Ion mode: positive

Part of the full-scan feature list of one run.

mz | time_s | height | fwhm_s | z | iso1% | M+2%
413.067 | 293 | 3.4e1 | 4 | 2 | 44 | -
1541.420 | 293 | 2.9e1 | 3 | 1 | 97 | -
785.195 | 293 | 2.1e1 | 6 | - | - | -
786.202 | 293 | 1.9e1 | 3 | 1 | 53 | -
171.992 | 293 | 1.2e1 | 6 | - | - | -
648.077 | 294 | 5.1e1 | 4 | - | - | -
770.210 | 294 | 4.7e1 | 4 | - | - | -
809.177 | 294 | 2.6e1 | 5 | - | - | -
649.092 | 295 | 2.7e1 | 4 | - | - | -
111.021 | 295 | 4.1e1 | 6 | - | - | -
348.087 | 295 | 1.6e1 | 3 | - | - | -
385.131 | 296 | 5.0e1 | 3 | - | - | -
578.049 | 296 | 1.2e1 | 4 | - | - | -
100.509 | 296 | 1.6e1 | 5 | - | - | -
578.170 | 297 | 2.0e1 | 4 | - | - | -
273.172 | 297 | 1.7e1 | 6 | - | - | -
145.930 | 297 | 1.7e1 | 5 | - | - | -
225.082 | 298 | 1.4e1 | 3 | - | - | -
567.168 | 298 | 4.3e1 | 3 | - | - | -
579.172 | 299 | 2.5e1 | 4 | - | - | -
112.015 | 299 | 2.4e1 | 11 | - | - | -
495.126 | 299 | 2.2e1 | 4 | - | - | -
111.986 | 300 | 2.1e1 | 10 | - | - | -
581.151 | 300 | 1.4e1 | 5 | - | - | -
115.965 | 302 | 2.0e1 | 24 | - | - | -
569.305 | 303 | 2.4e1 | 4 | - | - | -
110.019 | 303 | 1.7e1 | 17 | - | - | -
158.006 | 303 | 1.3e1 | 6 | - | - | -
656.213 | 303 | 1.0e1 | 4 | - | - | -
594.267 | 303 | 2.9e1 | 5 | - | - | -
114.971 | 303 | 1.2e1 | 11 | - | - | -
186.959 | 304 | 4.1e1 | 15 | - | - | -
624.274 | 304 | 1.5e1 | 5 | - | - | -
596.267 | 304 | 1.2e1 | 5 | - | - | -
655.189 | 304 | 2.4e1 | 4 | - | - | -
145.933 | 304 | 1.4e1 | 8 | - | - | -
589.192 | 305 | 2.8e1 | 5 | - | - | -
509.131 | 306 | 5.1e1 | 3 | - | - | -
559.156 | 306 | 1.5e1 | 6 | - | - | -
594.275 | 308 | 1.8e1 | 5 | - | - | -
580.169 | 308 | 1.5e1 | 4 | - | - | -
141.961 | 309 | 4.9e1 | 71 | 1 | 12 | -
112.018 | 309 | 1.9e1 | 3 | - | - | -
551.186 | 309 | 1.5e1 | 3 | - | - | -
839.087 | 309 | 1.0e1 | 4 | - | - | -
639.197 | 311 | 3.0e1 | 4 | - | - | -
159.962 | 311 | 1.5e1 | 4 | - | - | -
112.959 | 311 | 1.2e1 | 7 | - | - | -
594.272 | 312 | 1.9e1 | 4 | - | - | -
793.197 | 312 | 1.8e1 | 4 | - | - | -
158.009 | 312 | 1.4e1 | 6 | - | - | -
143.962 | 312 | 1.1e1 | 6 | - | - | -
503.190 | 313 | 3.7e1 | 4 | - | - | -
154.991 | 313 | 1.7e1 | 5 | - | - | -
258.890 | 313 | 9.1e0 | 6 | - | - | -
543.175 | 314 | 1.2e1 | 3 | - | - | -
186.962 | 314 | 4.1e1 | 3 | - | - | -
550.239 | 314 | 1.6e1 | 4 | - | - | -
130.013 | 314 | 1.0e1 | 7 | - | - | -
105.035 | 316 | 1.9e1 | 3 | - | - | -
858.194 | 316 | 1.6e1 | 4 | - | - | -
891.188 | 317 | 3.8e1 | 3 | - | - | -
112.016 | 317 | 2.6e1 | 4 | - | - | -
401.153 | 318 | 1.5e1 | 3 | - | - | -
182.987 | 318 | 1.2e1 | 5 | - | - | -
772.224 | 318 | 1.8e1 | 5 | - | - | -
713.257 | 318 | 1.1e1 | 3 | - | - | -
757.204 | 319 | 3.5e1 | 3 | - | - | -
1009.237 | 319 | 2.2e1 | 2 | - | - | -
831.174 | 319 | 1.9e1 | 5 | - | - | -
708.100 | 319 | 1.7e1 | 3 | - | - | -
1042.171 | 319 | 1.7e1 | 3 | - | - | -
1285.756 | 319 | 9.1e0 | 3 | - | - | -
1533.329 | 319 | 2.8e1 | 2 | - | - | -
590.080 | 319 | 2.8e1 | 5 | - | - | -
631.106 | 319 | 2.1e1 | 3 | - | - | -
526.132 | 319 | 1.0e1 | 3 | - | - | -
633.082 | 320 | 3.1e1 | 5 | - | - | -
158.003 | 320 | 1.2e1 | 11 | - | - | -
523.247 | 320 | 1.1e1 | 3 | - | - | -
154.995 | 320 | 1.7e1 | 4 | - | - | -
565.162 | 320 | 1.5e1 | 4 | - | - | -
301.076 | 321 | 1.0e1 | 4 | - | - | -
507.116 | 321 | 3.3e1 | 3 | - | - | -
133.103 | 321 | 3.1e1 | 3 | - | - | -
424.122 | 321 | 1.8e1 | 3 | - | - | -
137.099 | 321 | 1.3e1 | 3 | - | - | -
211.096 | 321 | 1.1e1 | 4 | - | - | -
845.210 | 322 | 4.4e1 | 3 | - | - | -
159.969 | 322 | 1.4e1 | 4 | - | - | -
195.138 | 322 | 2.1e1 | 3 | - | - | -
351.074 | 322 | 1.7e1 | 3 | - | - | -
139.993 | 323 | 1.3e1 | 4 | - | - | -
169.984 | 323 | 1.3e1 | 4 | - | - | -
112.961 | 324 | 1.3e1 | 5 | - | - | -
145.932 | 325 | 1.3e1 | 6 | - | - | -
115.966 | 325 | 2.3e1 | 11 | - | - | -
111.984 | 325 | 1.9e1 | 5 | - | - | -
110.019 | 325 | 1.6e1 | 5 | - | - | -
114.971 | 325 | 1.3e1 | 12 | - | - | -
236.940 | 326 | 1.1e1 | 5 | - | - | -
100.509 | 326 | 1.5e1 | 15 | - | - | -
186.959 | 328 | 4.5e1 | 27 | - | - | -
159.965 | 328 | 1.4e1 | 19 | - | - | -
169.978 | 328 | 2.2e1 | 5 | - | - | -
741.203 | 329 | 1.2e1 | 5 | - | - | -
154.993 | 330 | 1.5e1 | 8 | - | - | -
509.138 | 330 | 1.2e1 | 4 | - | - | -
258.886 | 330 | 9.1e0 | 6 | - | - | -
744.216 | 331 | 4.2e1 | 3 | - | - | -
111.985 | 331 | 2.9e1 | 12 | - | - | -
158.004 | 331 | 1.7e1 | 4 | - | - | -
141.961 | 332 | 5.1e1 | 39 | - | - | -
171.999 | 332 | 1.3e1 | 3 | - | - | -
331.080 | 332 | 4.5e1 | 3 | - | - | -
746.195 | 332 | 3.3e1 | 4 | 1 | 21 | -
711.187 | 332 | 3.0e1 | 3 | - | - | -
771.212 | 332 | 2.7e1 | 6 | - | - | -
671.197 | 332 | 2.3e1 | 3 | - | - | -
139.989 | 332 | 1.3e1 | 4 | - | - | -
111.519 | 332 | 1.0e1 | 6 | - | - | -
169.979 | 333 | 1.6e1 | 7 | - | - | -
491.128 | 334 | 1.9e1 | 4 | - | - | -
801.209 | 334 | 3.6e1 | 5 | - | - | -
115.968 | 334 | 1.8e1 | 5 | - | - | -
801.226 | 335 | 4.5e1 | 5 | - | - | -
112.957 | 335 | 1.2e1 | 9 | - | - | -
595.301 | 335 | 1.7e1 | 4 | - | - | -
117.937 | 336 | 1.2e1 | 4 | - | - | -
112.017 | 336 | 2.7e1 | 7 | - | - | -
156.969 | 336 | 1.5e1 | 6 | - | - | -
149.957 | 337 | 1.1e1 | 5 | - | - | -
102.095 | 337 | 9.1e0 | 5 | - | - | -
493.126 | 338 | 2.5e1 | 6 | - | - | -
110.018 | 338 | 2.3e1 | 6 | - | - | -
154.998 | 339 | 1.7e1 | 5 | - | - | -
139.987 | 339 | 1.2e1 | 4 | - | - | -
997.300 | 339 | 1.0e1 | 6 | - | - | -
115.966 | 340 | 1.9e1 | 12 | - | - | -
114.972 | 341 | 1.5e1 | 6 | - | - | -
177.057 | 341 | 9.1e0 | 8 | - | - | -
159.963 | 342 | 1.6e1 | 7 | - | - | -
241.883 | 342 | 9.4e0 | 5 | - | - | -
149.955 | 342 | 9.1e0 | 6 | - | - | -
859.183 | 343 | 1.2e1 | 3 | - | - | -
741.225 | 344 | 1.8e1 | 7 | - | - | -
773.261 | 344 | 1.6e1 | 3 | - | - | -
102.030 | 344 | 1.1e1 | 3 | - | - | -
241.887 | 344 | 1.1e1 | 5 | - | - | -
112.018 | 344 | 2.9e1 | 3 | - | - | -
114.975 | 344 | 1.8e1 | 3 | - | - | -
579.136 | 345 | 2.7e1 | 4 | - | - | -
154.993 | 345 | 1.8e1 | 9 | - | - | -
772.232 | 346 | 2.1e1 | 5 | - | - | -
112.963 | 346 | 1.3e1 | 4 | - | - | -
285.169 | 346 | 1.1e1 | 3 | - | - | -
169.982 | 346 | 1.4e1 | 3 | - | - | -
111.988 | 347 | 2.3e1 | 3 | - | - | -
331.082 | 348 | 3.6e1 | 6 | - | - | -
330.079 | 348 | 3.9e1 | 3 | - | - | -
139.020 | 349 | 1.3e1 | 6 | - | - | -
182.979 | 350 | 2.0e1 | 3 | - | - | -
158.004 | 350 | 1.5e1 | 4 | - | - | -
154.991 | 352 | 1.6e1 | 4 | - | - | -
111.518 | 353 | 1.0e1 | 5 | - | - | -
111.984 | 354 | 3.0e1 | 6 | - | - | -
171.153 | 354 | 1.3e1 | 3 | - | - | -
112.960 | 354 | 1.6e1 | 7 | - | - | -
278.983 | 356 | 1.2e1 | 3 | - | - | -
237.960 | 356 | 4.6e1 | 3 | - | - | -
110.018 | 356 | 2.2e1 | 5 | - | - | -
154.996 | 356 | 2.1e1 | 4 | - | - | -
156.968 | 356 | 1.4e1 | 9 | - | - | -
341.139 | 356 | 1.4e1 | 3 | - | - | -
128.951 | 357 | 4.9e1 | 4 | - | - | -
1484.397 | 357 | 9.1e0 | 4 | - | - | -
358.143 | 357 | 3.1e1 | 3 | - | - | -
340.129 | 357 | 2.2e1 | 3 | - | - | -
233.984 | 357 | 1.0e1 | 4 | - | - | -
1705.190 | 358 | 2.2e1 | 5 | - | - | -
527.152 | 358 | 1.9e1 | 4 | - | - | -
1462.154 | 358 | 2.5e1 | 4 | - | - | -
159.966 | 359 | 1.5e1 | 18 | - | - | -
169.981 | 360 | 1.9e1 | 9 | - | - | -
154.990 | 361 | 1.8e1 | 3 | - | - | -
111.985 | 363 | 3.4e1 | 6 | - | - | -
158.004 | 363 | 1.9e1 | 6 | - | - | -
469.111 | 364 | 2.2e1 | 4 | - | - | -
100.509 | 364 | 1.6e1 | 10 | - | - | -
145.932 | 364 | 1.5e1 | 10 | - | - | -
171.995 | 364 | 1.5e1 | 6 | - | - | -
114.972 | 364 | 1.3e1 | 4 | - | - | -
701.217 | 364 | 9.1e0 | 3 | - | - | -
776.216 | 365 | 1.5e1 | 4 | - | - | -
659.201 | 365 | 2.3e1 | 5 | - | - | -
156.973 | 365 | 1.4e1 | 5 | - | - | -
111.523 | 365 | 1.1e1 | 3 | - | - | -
527.155 | 366 | 1.6e1 | 4 | - | - | -
143.959 | 367 | 1.0e1 | 5 | - | - | -
102.015 | 367 | 9.6e0 | 5 | - | - | -
303.889 | 368 | 9.1e0 | 7 | - | - | -
158.008 | 369 | 1.2e1 | 10 | - | - | -
303.882 | 369 | 1.1e1 | 5 | - | - | -
169.979 | 370 | 2.3e1 | 11 | - | - | -
241.888 | 370 | 1.5e1 | 6 | - | - | -
111.986 | 371 | 2.6e1 | 7 | - | - | -
186.962 | 373 | 4.2e1 | 5 | - | - | -
139.984 | 374 | 1.4e1 | 4 | - | - | -
143.959 | 374 | 1.2e1 | 4 | - | - | -
130.006 | 375 | 1.1e1 | 3 | - | - | -
115.072 | 375 | 1.1e1 | 4 | - | - | -
115.963 | 376 | 1.9e1 | 8 | - | - | -
126.960 | 376 | 1.0e1 | 4 | - | - | -
154.989 | 378 | 1.5e1 | 4 | - | - | -
689.208 | 378 | 3.3e1 | 4 | 1 | 55 | -
287.061 | 378 | 1.5e1 | 5 | - | - | -
182.980 | 379 | 1.5e1 | 4 | - | - | -
430.132 | 380 | 4.0e1 | 3 | 1 | 42 | -
159.964 | 380 | 1.8e1 | 11 | - | - | -
158.001 | 380 | 1.3e1 | 7 | - | - | -
186.960 | 380 | 4.9e1 | 12 | - | - | -
110.018 | 380 | 2.2e1 | 6 | - | - | -
179.146 | 380 | 2.1e1 | 5 | - | - | -
399.199 | 380 | 2.1e1 | 4 | - | - | -
301.253 | 380 | 1.2e1 | 3 | - | - | -
117.937 | 382 | 1.1e1 | 7 | - | - | -
669.180 | 382 | 2.8e1 | 3 | - | - | -
145.932 | 382 | 1.3e1 | 3 | - | - | -
258.890 | 382 | 1.2e1 | 4 | - | - | -
114.971 | 383 | 1.5e1 | 7 | - | - | -
156.967 | 383 | 1.2e1 | 7 | - | - | -
141.960 | 384 | 4.6e1 | 13 | - | - | -
113.015 | 384 | 1.2e1 | 4 | - | - | -
111.522 | 384 | 1.1e1 | 2 | - | - | -
796.269 | 385 | 4.7e1 | 4 | 1 | 65 | -
873.183 | 385 | 4.6e1 | 4 | - | - | -
874.174 | 385 | 2.3e1 | 4 | - | - | -
764.228 | 385 | 1.8e1 | 3 | - | - | -
169.984 | 385 | 1.5e1 | 4 | - | - | -
111.983 | 386 | 3.0e1 | 9 | - | - | -
778.218 | 386 | 1.7e1 | 4 | - | - | -
177.056 | 386 | 1.4e1 | 3 | - | - | -
241.881 | 387 | 1.0e1 | 6 | - | - | -
143.961 | 387 | 1.5e1 | 8 | - | - | -
171.997 | 388 | 1.5e1 | 7 | - | - | -
110.020 | 388 | 1.9e1 | 10 | - | - | -
729.215 | 389 | 2.4e1 | 5 | - | - | -
241.887 | 389 | 1.3e1 | 6 | - | - | -
729.196 | 389 | 1.7e1 | 6 | - | - | -
405.121 | 389 | 1.4e1 | 3 | - | - | -
115.966 | 391 | 2.3e1 | 17 | - | - | -
182.979 | 391 | 1.5e1 | 5 | - | - | -
186.963 | 392 | 3.9e1 | 3 | - | - | -
112.962 | 392 | 1.6e1 | 5 | - | - | -
139.989 | 392 | 1.6e1 | 3 | - | - | -
171.993 | 394 | 1.8e1 | 3 | - | - | -
139.026 | 394 | 9.5e0 | 2 | - | - | -
111.518 | 395 | 1.2e1 | 4 | - | - | -
158.005 | 395 | 1.6e1 | 8 | - | - | -
159.971 | 396 | 1.2e1 | 4 | - | - | -
112.958 | 396 | 1.6e1 | 5 | - | - | -
126.959 | 396 | 9.1e0 | 4 | - | - | -
111.988 | 397 | 2.2e1 | 3 | - | - | -
156.971 | 398 | 1.5e1 | 6 | - | - | -
549.308 | 398 | 1.9e1 | 4 | - | - | -
114.973 | 398 | 1.2e1 | 5 | - | - | -
100.508 | 399 | 1.5e1 | 21 | - | - | -
303.885 | 399 | 1.2e1 | 4 | - | - | -
171.996 | 400 | 2.3e1 | 10 | - | - | -
159.967 | 400 | 1.6e1 | 11 | - | - | -
182.981 | 400 | 1.6e1 | 4 | - | - | -
141.961 | 401 | 4.5e1 | 12 | - | - | -
102.033 | 401 | 9.1e0 | 5 | - | - | -
258.887 | 402 | 1.2e1 | 5 | - | - | -
115.969 | 403 | 1.5e1 | 5 | - | - | -
141.958 | 405 | 4.5e1 | 5 | - | - | -
142.961 | 405 | 1.0e1 | 6 | - | - | -
112.959 | 406 | 1.5e1 | 4 | - | - | -
158.002 | 406 | 1.3e1 | 5 | - | - | -
145.929 | 406 | 1.1e1 | 7 | - | - | -
143.963 | 406 | 1.1e1 | 8 | - | - | -
114.972 | 406 | 9.1e0 | 3 | - | - | -
141.961 | 408 | 4.9e1 | 27 | - | - | -
139.986 | 408 | 1.5e1 | 6 | - | - | -
182.979 | 409 | 1.6e1 | 7 | - | - | -
145.936 | 410 | 1.3e1 | 3 | - | - | -
100.012 | 410 | 1.0e1 | 8 | - | - | -
186.962 | 411 | 4.9e1 | 5 | - | - | -
115.966 | 412 | 1.9e1 | 14 | - | - | -
169.980 | 413 | 2.0e1 | 23 | - | - | -
159.964 | 413 | 1.7e1 | 4 | - | - | -
112.959 | 414 | 1.9e1 | 5 | - | - | -
241.888 | 415 | 1.5e1 | 10 | - | - | -
145.933 | 417 | 1.1e1 | 4 | - | - | -
112.959 | 418 | 1.6e1 | 5 | - | - | -
156.972 | 418 | 2.0e1 | 3 | - | - | -
159.960 | 420 | 1.3e1 | 3 | - | - | -
154.989 | 420 | 1.9e1 | 5 | - | - | -
139.994 | 420 | 1.7e1 | 6 | - | - | -
156.966 | 420 | 1.3e1 | 4 | - | - | -
171.996 | 421 | 1.0e1 | 4 | - | - | -
497.151 | 422 | 2.5e1 | 3 | - | - | -
100.507 | 423 | 1.6e1 | 9 | - | - | -
112.016 | 424 | 3.8e1 | 31 | - | - | -
114.972 | 424 | 1.5e1 | 6 | - | - | -
154.997 | 425 | 1.4e1 | 5 | - | - | -
529.168 | 426 | 1.4e1 | 5 | - | - | -
111.985 | 427 | 2.4e1 | 9 | - | - | -
139.989 | 427 | 1.8e1 | 3 | - | - | -
714.071 | 427 | 1.3e1 | 4 | - | - | -
111.520 | 427 | 1.1e1 | 9 | - | - | -
159.965 | 428 | 1.5e1 | 3 | - | - | -
362.146 | 429 | 1.0e1 | 3 | - | - | -
159.117 | 429 | 2.3e1 | 4 | - | - | -
112.957 | 429 | 1.2e1 | 7 | - | - | -
266.065 | 430 | 5.1e1 | 6 | - | - | -
277.212 | 430 | 1.1e1 | 4 | - | - | -
294.215 | 430 | 4.4e1 | 4 | - | - | -
713.385 | 430 | 3.4e1 | 4 | - | - | -
115.967 | 430 | 2.5e1 | 17 | - | - | -
375.293 | 430 | 1.9e1 | 4 | - | - | -
133.106 | 430 | 1.5e1 | 3 | - | - | -
362.137 | 430 | 1.2e1 | 4 | - | - | -
382.142 | 430 | 1.1e1 | 4 | - | - | -
708.387 | 430 | 1.0e1 | 3 | - | - | -
177.129 | 431 | 2.2e1 | 6 | - | - | -
843.220 | 431 | 1.7e1 | 4 | - | - | -
311.223 | 431 | 1.6e1 | 3 | - | - | -
138.983 | 431 | 9.5e0 | 4 | - | - | -
186.960 | 432 | 4.7e1 | 4 | - | - | -
135.121 | 432 | 1.5e1 | 2 | - | - | -
557.163 | 432 | 1.5e1 | 3 | - | - | -
145.931 | 432 | 1.3e1 | 3 | - | - | -
241.886 | 432 | 1.5e1 | 5 | - | - | -
169.983 | 433 | 2.2e1 | 3 | - | - | -
158.005 | 433 | 1.4e1 | 8 | - | - | -
143.959 | 434 | 1.1e1 | 7 | - | - | -
110.018 | 434 | 2.7e1 | 45 | - | - | -
139.988 | 434 | 1.9e1 | 8 | - | - | -
111.981 | 436 | 2.6e1 | 3 | - | - | -
117.957 | 436 | 9.3e0 | 3 | - | - | -
114.969 | 436 | 1.1e1 | 12 | - | - | -
156.970 | 438 | 1.4e1 | 5 | - | - | -
528.156 | 439 | 2.9e1 | 7 | - | - | -
169.979 | 443 | 2.1e1 | 10 | - | - | -
159.966 | 443 | 1.6e1 | 4 | - | - | -
158.007 | 443 | 1.3e1 | 6 | - | - | -
117.964 | 444 | 1.3e1 | 3 | - | - | -
236.938 | 444 | 1.2e1 | 4 | - | - | -
186.959 | 445 | 5.1e1 | 9 | - | - | -
401.185 | 445 | 1.3e1 | 5 | - | - | -
473.133 | 445 | 9.1e0 | 4 | - | - | -
113.017 | 446 | 1.0e1 | 5 | - | - | -
154.988 | 446 | 2.3e1 | 3 | - | - | -
114.971 | 446 | 1.4e1 | 3 | - | - | -
236.943 | 446 | 1.0e1 | 6 | - | - | -
130.012 | 446 | 1.0e1 | 7 | - | - | -
111.983 | 447 | 3.0e1 | 18 | - | - | -
102.030 | 447 | 9.1e0 | 4 | - | - | -
143.963 | 447 | 1.5e1 | 5 | - | - | -
159.969 | 448 | 1.3e1 | 3 | - | - | -
112.016 | 449 | 3.7e1 | 34 | - | - | -
171.993 | 450 | 1.7e1 | 4 | - | - | -
100.508 | 450 | 1.7e1 | 26 | - | - | -
115.963 | 451 | 1.7e1 | 5 | - | - | -
169.981 | 451 | 2.1e1 | 13 | - | - | -
154.993 | 451 | 2.0e1 | 3 | - | - | -
139.992 | 451 | 1.7e1 | 16 | - | - | -
184.986 | 451 | 1.7e1 | 3 | - | - | -
283.069 | 451 | 1.0e1 | 5 | - | - | -
141.960 | 452 | 4.5e1 | 17 | - | - | -
165.128 | 452 | 2.6e1 | 7 | - | - | -
147.118 | 452 | 2.3e1 | 7 | - | - | -
117.957 | 452 | 1.0e1 | 4 | - | - | -
139.989 | 453 | 2.1e1 | 4 | - | - | -
258.881 | 453 | 1.3e1 | 5 | - | - | -
612.303 | 454 | 2.1e1 | 5 | - | - | -
158.000 | 454 | 1.2e1 | 10 | - | - | -
149.135 | 454 | 4.4e1 | 7 | - | - | -
135.116 | 454 | 1.3e1 | 4 | - | - | -
296.236 | 455 | 3.8e1 | 4 | - | - | -
385.170 | 455 | 5.1e1 | 7 | - | - | -
367.154 | 455 | 2.8e1 | 3 | - | - | -
177.127 | 455 | 2.4e1 | 7 | - | - | -
196.145 | 455 | 1.5e1 | 4 | - | - | -
141.963 | 456 | 4.1e1 | 4 | - | - | -
112.961 | 456 | 1.8e1 | 5 | - | - | -
253.071 | 456 | 1.3e1 | 4 | - | - | -
387.173 | 456 | 4.2e1 | 5 | - | - | -
376.307 | 456 | 2.9e1 | 6 | - | - | -
169.976 | 456 | 1.5e1 | 4 | - | - | -
613.301 | 456 | 1.4e1 | 4 | - | - | -
151.110 | 456 | 9.6e0 | 5 | - | - | -
213.150 | 457 | 2.0e1 | 6 | - | - | -
389.163 | 457 | 1.8e1 | 5 | - | - | -
133.104 | 457 | 1.3e1 | 4 | - | - | -
719.394 | 457 | 1.3e1 | 3 | - | - | -
211.139 | 457 | 9.1e0 | 2 | - | - | -
251.072 | 457 | 9.1e0 | 6 | - | - | -
112.957 | 458 | 1.4e1 | 8 | - | - | -
